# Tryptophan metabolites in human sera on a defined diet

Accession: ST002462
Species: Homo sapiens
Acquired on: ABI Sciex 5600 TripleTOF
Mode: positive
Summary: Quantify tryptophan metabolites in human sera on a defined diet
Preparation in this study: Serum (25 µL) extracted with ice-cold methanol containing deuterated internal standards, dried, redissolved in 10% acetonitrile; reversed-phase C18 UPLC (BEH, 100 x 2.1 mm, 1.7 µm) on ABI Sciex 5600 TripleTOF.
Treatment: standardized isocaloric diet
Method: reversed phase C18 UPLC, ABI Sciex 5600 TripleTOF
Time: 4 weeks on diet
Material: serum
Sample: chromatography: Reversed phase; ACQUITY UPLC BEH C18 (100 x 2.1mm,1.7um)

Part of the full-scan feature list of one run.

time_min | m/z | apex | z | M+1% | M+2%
2.19 | 206.045 | 4.1e2 | - | - | -
2.19 | 189.027 | 4.1e2 | - | - | -
2.19 | 149.037 | 3.9e2 | - | - | -
2.19 | 157.981 | 3.4e2 | - | - | -
2.19 | 156.980 | 3.3e2 | - | - | -
2.19 | 206.999 | 3.1e2 | - | - | -
2.19 | 335.162 | 2.3e2 | - | - | -
2.19 | 367.347 | 2.1e2 | - | - | -
2.19 | 110.970 | 2.1e2 | - | - | -
2.19 | 253.209 | 2.1e2 | - | - | -
2.19 | 211.132 | 2.1e2 | - | - | -
2.19 | 271.293 | 2.0e2 | - | - | -
2.19 | 208.963 | 1.9e2 | - | - | -
2.19 | 270.308 | 1.8e2 | - | - | -
2.19 | 113.044 | 1.7e2 | - | - | -
2.19 | 234.011 | 1.7e2 | - | - | -
2.19 | 355.150 | 1.7e2 | - | - | -
2.19 | 169.066 | 1.6e2 | - | - | -
2.19 | 188.984 | 1.5e2 | - | - | -
2.19 | 171.162 | 1.4e2 | - | - | -
2.19 | 125.002 | 1.4e2 | - | - | -
2.19 | 96.052 | 1.4e2 | - | - | -
2.19 | 297.293 | 1.3e2 | - | - | -
2.19 | 170.112 | 1.2e2 | - | - | -
2.19 | 182.099 | 1.2e2 | - | - | -
2.19 | 234.117 | 1.2e2 | - | - | -
2.19 | 138.068 | 1.1e2 | - | - | -
2.19 | 153.107 | 1.1e2 | - | - | -
2.19 | 147.994 | 1.0e2 | - | - | -
2.19 | 381.325 | 9.9e1 | - | - | -
2.19 | 87.950 | 9.5e1 | - | - | -
2.19 | 111.126 | 9.4e1 | - | - | -
2.19 | 167.049 | 8.2e1 | - | - | -
2.19 | 125.109 | 8.0e1 | - | - | -
2.19 | 123.128 | 8.0e1 | - | - | -
2.19 | 157.112 | 7.9e1 | - | - | -
2.19 | 104.080 | 7.8e1 | - | - | -
2.19 | 161.112 | 6.9e1 | - | - | -
2.19 | 103.966 | 6.9e1 | - | - | -
2.19 | 88.082 | 6.3e1 | - | - | -
2.19 | 295.886 | 4.4e1 | - | - | -
2.23 | 155.017 | 4.8e2 | - | - | -
2.23 | 203.994 | 4.8e2 | - | - | -
2.23 | 190.012 | 2.3e2 | - | - | -
2.23 | 153.001 | 2.2e2 | - | - | -
2.23 | 253.982 | 1.1e2 | - | - | -
2.23 | 129.982 | 8.8e1 | - | - | -
2.23 | 124.050 | 7.4e1 | - | - | -
2.23 | 122.072 | 6.1e1 | - | - | -
2.23 | 173.977 | 5.5e1 | - | - | -
2.23 | 150.033 | 4.6e1 | - | - | -
2.30 | 119.718 | 8.3e2 | - | - | -
2.30 | 188.087 | 7.1e2 | - | - | -
2.30 | 165.584 | 6.5e2 | - | - | -
2.30 | 91.061 | 5.9e2 | - | - | -
2.30 | 79.060 | 5.5e2 | - | - | -
2.30 | 77.044 | 5.2e2 | - | - | -
2.30 | 93.077 | 3.7e2 | - | - | -
2.30 | 148.090 | 3.4e2 | - | - | -
2.30 | 105.078 | 2.4e2 | - | - | -
2.30 | 118.075 | 1.7e2 | - | - | -
2.30 | 165.080 | 6.9e1 | - | - | -
2.30 | 84.003 | 4.5e1 | - | - | -
2.34 | 175.025 | 2.6e2 | - | - | -
2.34 | 249.082 | 1.2e2 | - | - | -
2.34 | 185.112 | 8.6e1 | - | - | -
2.38 | 183.130 | 3.3e2 | - | - | -
2.38 | 113.069 | 7.7e1 | - | - | -
2.42 | 101.068 | 2.4e2 | - | - | -
2.42 | 184.115 | 1.2e2 | - | - | -
2.42 | 293.886 | 9.7e1 | - | - | -
2.42 | 127.087 | 8.0e1 | - | - | -
2.42 | 123.092 | 6.8e1 | - | - | -
2.42 | 139.050 | 4.0e1 | - | - | -
2.46 | 279.166 | 3.8e2 | - | - | -
2.46 | 211.080 | 2.4e2 | - | - | -
2.46 | 372.148 | 1.5e2 | - | - | -
2.46 | 230.129 | 1.3e2 | - | - | -
2.46 | 281.080 | 1.0e2 | - | - | -
2.46 | 159.130 | 8.7e1 | - | - | -
2.46 | 239.265 | 7.8e1 | - | - | -
2.46 | 221.177 | 7.1e1 | - | - | -
2.46 | 200.110 | 5.1e1 | - | - | -
2.46 | 151.938 | 4.7e1 | - | - | -
2.49 | 139.089 | 2.8e2 | - | - | -
2.49 | 202.974 | 7.2e1 | - | - | -
2.49 | 121.038 | 6.8e1 | - | - | -
2.49 | 230.125 | 6.4e1 | - | - | -
2.53 | 215.994 | 1.6e2 | - | - | -
2.53 | 199.130 | 1.4e2 | - | - | -
2.53 | 179.126 | 1.1e2 | - | - | -
2.53 | 211.166 | 9.8e1 | - | - | -
2.53 | 186.131 | 7.7e1 | - | - | -
2.53 | 218.889 | 7.4e1 | - | - | -
2.53 | 194.104 | 6.1e1 | - | - | -
2.53 | 144.996 | 5.7e1 | - | - | -
2.53 | 81.038 | 4.9e1 | - | - | -
2.53 | 217.180 | 4.2e1 | - | - | -
2.53 | 147.057 | 4.0e1 | - | - | -
2.57 | 153.069 | 1.8e2 | - | - | -
2.57 | 111.053 | 1.1e2 | - | - | -
2.57 | 70.070 | 5.5e1 | - | - | -
2.57 | 213.947 | 5.1e1 | - | - | -
2.61 | 145.944 | 7.6e2 | - | - | -
2.61 | 225.282 | 5.9e2 | - | - | -
2.61 | 99.977 | 5.7e2 | - | - | -
2.61 | 143.973 | 5.6e2 | - | - | -
2.61 | 465.505 | 5.6e2 | - | - | -
2.61 | 114.981 | 5.5e2 | - | - | -
2.61 | 236.964 | 4.8e2 | 1 | 27 | -
2.61 | 205.108 | 4.5e2 | - | - | -
2.61 | 149.106 | 4.0e2 | - | - | -
2.61 | 121.076 | 3.5e2 | - | - | -
2.61 | 194.138 | 3.2e2 | - | - | -
2.61 | 351.344 | 3.1e2 | - | - | -
2.61 | 98.992 | 2.9e2 | - | - | -
2.61 | 90.954 | 2.6e2 | - | - | -
2.61 | 141.178 | 2.6e2 | - | - | -
2.61 | 110.970 | 2.6e2 | - | - | -
2.61 | 167.933 | 2.6e2 | - | - | -
2.61 | 297.291 | 2.4e2 | - | - | -
2.61 | 201.976 | 2.2e2 | - | - | -
2.61 | 187.079 | 2.1e2 | - | - | -
2.61 | 303.919 | 1.9e2 | - | - | -
2.61 | 154.101 | 1.9e2 | - | - | -
2.61 | 327.114 | 1.9e2 | - | - | -
2.61 | 226.285 | 1.8e2 | - | - | -
2.61 | 210.947 | 1.8e2 | - | - | -
2.61 | 109.110 | 1.8e2 | - | - | -
2.61 | 137.077 | 1.8e2 | - | - | -
2.61 | 86.066 | 1.6e2 | - | - | -
2.61 | 142.978 | 1.6e2 | - | - | -
2.61 | 125.998 | 1.5e2 | - | - | -
2.61 | 204.143 | 1.4e2 | - | - | -
2.61 | 148.053 | 1.3e2 | - | - | -
2.61 | 156.117 | 1.3e2 | - | - | -
2.61 | 132.114 | 1.3e2 | - | - | -
2.61 | 163.091 | 1.2e2 | - | - | -
2.61 | 177.966 | 1.2e2 | - | - | -
2.61 | 168.089 | 1.1e2 | - | - | -
2.61 | 234.118 | 1.0e2 | - | - | -
2.61 | 163.957 | 8.7e1 | - | - | -
2.61 | 101.948 | 8.3e1 | - | - | -
2.61 | 100.048 | 8.2e1 | - | - | -
2.61 | 182.081 | 7.4e1 | - | - | -
2.61 | 173.980 | 7.2e1 | - | - | -
2.61 | 107.094 | 6.4e1 | - | - | -
2.61 | 181.116 | 5.5e1 | - | - | -
2.65 | 98.970 | 5.0e2 | - | - | -
2.65 | 145.968 | 3.4e2 | - | - | -
2.65 | 241.913 | 7.7e1 | - | - | -
2.65 | 127.982 | 5.8e1 | - | - | -
2.65 | 102.021 | 5.5e1 | - | - | -
2.65 | 218.953 | 5.3e1 | - | - | -
2.65 | 104.018 | 4.7e1 | - | - | -
2.65 | 148.109 | 4.3e1 | - | - | -
2.65 | 191.127 | 3.8e1 | - | - | -
2.69 | 195.933 | 6.9e2 | - | - | -
2.69 | 97.975 | 6.5e2 | - | - | -
2.69 | 141.972 | 5.3e2 | - | - | -
2.69 | 118.097 | 5.2e2 | - | - | -
2.69 | 313.177 | 4.9e2 | - | - | -
2.69 | 358.244 | 4.9e2 | - | - | -
2.69 | 208.967 | 4.5e2 | - | - | -
2.69 | 123.066 | 4.3e2 | - | - | -
2.69 | 149.074 | 3.6e2 | - | - | -
2.69 | 128.982 | 3.2e2 | - | - | -
2.69 | 100.964 | 3.0e2 | - | - | -
2.69 | 156.980 | 2.9e2 | - | - | -
2.69 | 112.085 | 2.7e2 | - | - | -
2.69 | 141.002 | 2.6e2 | - | - | -
2.69 | 101.973 | 2.4e2 | - | - | -
2.69 | 84.966 | 2.3e2 | - | - | -
2.69 | 203.073 | 2.3e2 | - | - | -
2.69 | 154.981 | 2.3e2 | - | - | -
2.69 | 215.039 | 2.1e2 | - | - | -
2.69 | 191.957 | 2.0e2 | - | - | -
2.69 | 135.958 | 1.9e2 | - | - | -
2.69 | 188.111 | 1.9e2 | - | - | -
2.69 | 153.142 | 1.9e2 | - | - | -
2.69 | 182.137 | 1.8e2 | - | - | -
2.69 | 110.018 | 1.7e2 | - | - | -
2.69 | 225.984 | 1.7e2 | - | - | -
2.69 | 84.050 | 1.6e2 | - | - | -
2.69 | 127.159 | 1.6e2 | - | - | -
2.69 | 258.917 | 1.6e2 | - | - | -
2.69 | 125.071 | 1.6e2 | - | - | -
2.69 | 147.128 | 1.5e2 | - | - | -
2.69 | 141.079 | 1.5e2 | - | - | -
2.69 | 102.099 | 1.4e2 | - | - | -
2.69 | 83.055 | 1.3e2 | - | - | -
2.69 | 90.514 | 1.3e2 | - | - | -
2.69 | 135.938 | 1.3e2 | - | - | -
2.69 | 95.093 | 1.3e2 | - | - | -
2.69 | 200.094 | 1.3e2 | - | - | -
2.69 | 102.064 | 1.3e2 | - | - | -
2.69 | 115.949 | 1.2e2 | - | - | -
2.69 | 114.066 | 1.2e2 | - | - | -
2.69 | 182.983 | 1.1e2 | - | - | -
2.69 | 172.995 | 1.0e2 | - | - | -
